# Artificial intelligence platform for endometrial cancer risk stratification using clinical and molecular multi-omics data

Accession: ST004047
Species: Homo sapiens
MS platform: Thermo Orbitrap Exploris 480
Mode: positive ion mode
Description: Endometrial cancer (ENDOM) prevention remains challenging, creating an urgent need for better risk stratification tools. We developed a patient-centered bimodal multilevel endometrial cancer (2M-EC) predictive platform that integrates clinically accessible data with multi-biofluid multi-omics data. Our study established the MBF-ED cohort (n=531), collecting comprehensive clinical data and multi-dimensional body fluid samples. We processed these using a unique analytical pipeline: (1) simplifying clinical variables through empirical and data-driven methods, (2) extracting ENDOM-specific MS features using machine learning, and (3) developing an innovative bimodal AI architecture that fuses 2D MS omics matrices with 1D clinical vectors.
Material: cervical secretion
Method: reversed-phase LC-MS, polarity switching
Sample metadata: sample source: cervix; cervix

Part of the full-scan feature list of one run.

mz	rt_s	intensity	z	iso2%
527.786	216	8.5e5	2	-
193.095	216	4.6e5	-	-
104.992	217	2.3e6	-	-
209.165	217	1.4e6	1	-
265.132	217	1.0e6	-	-
475.325	217	9.3e5	1	-
285.229	217	7.2e5	1	-
275.197	217	4.0e5	-	-
557.784	217	3.4e5	-	-
79.018	218	4.3e6	-	-
80.050	218	2.0e6	-	-
102.091	218	1.0e6	-	-
465.258	218	4.1e5	2	-
231.121	218	5.0e5	-	-
208.095	219	1.4e6	1	-
705.030	219	4.5e5	3	-
186.112	219	3.4e5	-	-
403.888	220	7.9e5	3	-
250.202	220	6.3e5	-	-
616.318	220	4.9e5	2	-
294.228	220	4.7e5	-	-
204.123	220	3.9e5	-	-
467.213	220	3.4e5	1	-
605.327	220	4.1e6	2	-
226.105	220	7.5e5	-	-
708.108	220	5.0e5	2	-
708.359	220	5.0e5	-	-
322.077	220	4.9e5	-	-
319.136	220	3.9e5	-	-
70.013	221	2.3e6	-	-
157.975	221	1.2e6	-	-
457.223	221	4.1e5	-	-
118.123	222	4.3e6	-	-
305.157	222	4.4e6	1	-
283.175	222	3.7e6	1	-
300.202	222	1.1e6	1	-
376.701	222	8.6e5	2	-
321.131	222	7.1e5	-	-
201.110	222	5.0e5	-	-
261.127	223	1.1e6	-	-
445.139	224	3.4e5	-	-
262.202	224	6.9e5	-	-
447.756	224	4.5e5	-	-
407.096	224	3.4e5	-	-
114.091	225	4.3e6	1	-
74.060	225	1.9e6	-	-
210.110	225	7.3e5	-	-
372.218	225	6.4e5	2	-
265.204	225	6.3e5	2	-
529.400	225	6.3e5	1	-
743.713	225	5.0e5	3	-
223.106	225	4.4e5	-	-
378.208	226	1.2e6	2	-
558.036	226	3.7e5	2	-
676.335	226	3.6e6	1	-
901.110	226	2.7e6	3	-
285.100	226	2.6e6	1	-
676.084	226	2.5e6	2	-
104.992	226	2.2e6	-	-
676.836	226	1.4e6	-	-
146.060	226	1.2e6	-	-
908.437	226	6.8e5	3	-
210.052	226	5.1e5	-	-
170.060	226	4.1e5	-	-
915.763	226	3.9e5	3	-
316.173	226	3.9e5	-	-
515.263	227	6.7e5	-	-
166.086	228	1.1e6	-	-
612.335	228	1.3e6	2	-
585.964	228	5.1e5	3	-
422.156	228	4.4e5	-	-
360.199	228	4.0e5	-	-
225.110	228	3.9e5	-	-
275.147	229	5.8e5	-	-
327.201	230	3.6e6	1	-
349.183	230	3.4e6	1	-
344.228	230	3.4e6	1	-
365.157	230	6.9e5	-	-
712.219	232	1.3e6	-	-
830.587	232	1.2e6	3	-
831.088	232	1.1e6	-	-
623.568	232	1.0e6	-	-
623.193	232	8.9e5	2	-
712.649	232	8.8e5	-	-
712.075	232	8.3e5	-	-
996.504	232	8.3e5	1	-
997.306	232	7.9e5	-	-
142.123	232	6.2e5	-	-
107.086	232	5.0e5	-	-
623.067	232	4.6e5	-	-
831.422	232	4.3e5	-	-
711.933	232	4.2e5	-	-
451.122	232	4.0e5	-	-
830.420	232	3.6e5	-	-
125.096	232	3.5e5	-	-
170.118	232	2.8e6	1	-
187.144	232	2.8e6	1	-
712.363	232	1.6e6	-	-
830.754	232	1.5e6	2	-
996.704	232	1.5e6	1	-
996.904	232	1.3e6	-	-
623.443	232	1.1e6	-	-
623.318	232	1.1e6	-	-
362.151	232	1.1e6	-	-
997.105	232	9.4e5	-	-
225.100	232	9.2e5	-	-
785.055	232	6.9e5	3	-
996.302	232	4.7e5	-	-
561.288	232	4.3e5	-	-
153.091	232	4.1e5	-	-
1000.899	232	3.7e5	-	-
712.792	232	3.6e5	-	-
175.034	233	1.6e6	1	-
712.506	233	8.1e5	-	-
228.024	234	4.0e5	-	-
467.759	234	5.2e5	2	-
201.160	234	5.2e5	-	-
279.132	234	3.7e5	-	-
387.896	234	3.4e5	3	-
104.992	235	1.9e6	-	-
361.695	235	3.9e5	-	-
393.209	236	3.0e6	1	-
371.228	236	2.8e6	1	-
409.183	236	5.9e5	-	-
270.131	236	5.0e5	-	-
197.128	236	1.0e6	-	-
239.137	237	9.8e5	-	-
238.105	237	5.2e5	-	-
245.136	237	4.3e5	-	-
319.173	237	3.6e5	-	-
340.260	237	3.5e5	-	-
934.034	238	4.2e5	3	-
464.250	238	3.8e5	-	-
256.152	238	3.4e5	-	-
570.805	238	4.4e6	2	-
760.403	238	4.1e6	3	-
456.845	238	3.5e6	-	-
457.046	238	2.7e6	-	-
457.246	238	1.1e6	-	-
209.115	238	7.1e5	-	-
538.544	238	6.5e5	2	-
194.115	238	6.5e5	-	-
652.805	238	5.4e5	2	-
538.294	238	5.3e5	2	-
171.149	238	5.1e5	-	-
91.054	238	4.5e5	-	-
105.034	238	4.2e5	-	-
352.269	238	3.4e5	-	-
570.554	239	3.8e6	2	-
456.645	239	2.6e6	-	-
767.730	239	9.2e5	3	-
284.147	239	6.5e5	-	-
107.086	239	5.7e5	-	-
159.970	239	5.2e5	-	-
457.447	239	5.0e5	-	-
308.243	239	4.0e5	-	-
237.121	240	1.1e6	-	-
239.125	240	6.2e5	-	-
437.235	240	3.4e6	1	-
415.254	240	2.3e6	1	-
453.209	240	8.8e5	-	-
116.986	241	2.2e6	-	-
159.033	241	2.0e6	-	-
344.059	241	9.7e5	-	-
810.583	241	6.4e5	-	-
619.569	241	6.2e5	-	-
154.120	241	4.3e5	-	-
203.113	241	4.0e5	-	-
83.038	241	3.9e5	-	-
621.945	242	3.3e6	-	-
695.071	242	3.0e6	-	-
70.013	242	2.7e6	-	-
695.214	242	2.6e6	-	-
694.785	242	2.6e6	-	-
997.500	242	2.5e6	1	-
618.941	242	1.8e6	2	-
1002.497	242	1.8e6	-	-
695.357	242	1.8e6	-	-
1001.095	242	1.5e6	1	40
71.029	242	1.5e6	-	-
78.882	242	1.4e6	-	-
110.412	242	1.3e6	-	-
97.991	242	1.2e6	-	-
78.898	242	1.2e6	-	-
197.001	242	1.2e6	-	-
810.748	242	1.2e6	-	-
1005.289	242	1.1e6	1	-
1002.698	242	1.0e6	1	100
1002.898	242	1.0e6	-	-
78.914	242	9.7e5	-	-
91.992	242	9.5e5	-	-
1000.894	242	9.2e5	-	-
78.866	242	8.9e5	-	-
1001.698	242	7.7e5	-	-
831.585	242	7.5e5	3	-
1007.094	242	7.3e5	-	-
832.085	242	6.9e5	-	-
92.066	242	6.7e5	-	-
821.088	242	6.3e5	-	-
703.931	242	6.1e5	-	-
